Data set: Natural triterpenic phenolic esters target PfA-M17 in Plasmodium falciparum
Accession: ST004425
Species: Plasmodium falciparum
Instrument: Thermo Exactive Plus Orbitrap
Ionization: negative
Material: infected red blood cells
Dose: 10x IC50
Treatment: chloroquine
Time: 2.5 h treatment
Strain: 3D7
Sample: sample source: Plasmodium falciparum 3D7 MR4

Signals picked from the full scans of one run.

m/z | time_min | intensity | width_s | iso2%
634.440 | 19.14 | 3.3e5 | 11 | -
531.362 | 19.14 | 3.3e5 | 2 | -
355.222 | 19.15 | 2.6e6 | 12 | -
612.420 | 19.15 | 2.0e6 | 7 | -
607.394 | 19.15 | 1.4e6 | 8 | -
370.222 | 19.15 | 1.4e6 | 14 | -
525.352 | 19.15 | 1.2e6 | 11 | -
552.399 | 19.15 | 9.6e5 | 8 | -
327.180 | 19.15 | 9.2e5 | 11 | -
580.394 | 19.15 | 8.1e5 | 4 | -
664.451 | 19.15 | 7.9e5 | 7 | -
636.492 | 19.15 | 7.1e5 | 6 | -
620.425 | 19.15 | 5.4e5 | 7 | -
649.440 | 19.15 | 5.4e5 | 6 | -
622.440 | 19.15 | 5.1e5 | 11 | -
331.178 | 19.15 | 4.5e5 | 9 | -
638.435 | 19.15 | 3.7e5 | 12 | -
374.236 | 19.15 | 3.5e5 | 3 | -
563.367 | 19.15 | 3.2e5 | 3 | -
351.264 | 19.16 | 2.5e6 | 6 | -
594.409 | 19.16 | 1.7e6 | 6 | -
577.383 | 19.16 | 1.5e6 | 4 | -
252.196 | 19.16 | 1.3e6 | 10 | -
610.404 | 19.16 | 1.2e6 | 6 | -
582.409 | 19.16 | 7.5e5 | 10 | -
585.410 | 19.16 | 7.0e5 | 6 | -
313.219 | 19.16 | 5.8e5 | 13 | -
387.240 | 19.16 | 5.3e5 | 6 | -
444.051 | 19.16 | 3.8e5 | 3 | -
592.394 | 19.16 | 3.3e6 | 4 | -
313.212 | 19.16 | 2.6e6 | 9 | -
648.456 | 19.16 | 2.2e6 | 4 | -
318.227 | 19.16 | 1.8e6 | 6 | -
280.227 | 19.16 | 7.1e5 | 4 | -
555.399 | 19.16 | 6.9e5 | 9 | -
523.336 | 19.16 | 6.5e5 | 5 | -
414.303 | 19.16 | 4.0e5 | 9 | -
321.253 | 19.16 | 3.9e5 | 7 | -
357.208 | 19.16 | 3.7e5 | 9 | -
407.253 | 19.17 | 2.0e6 | 6 | -
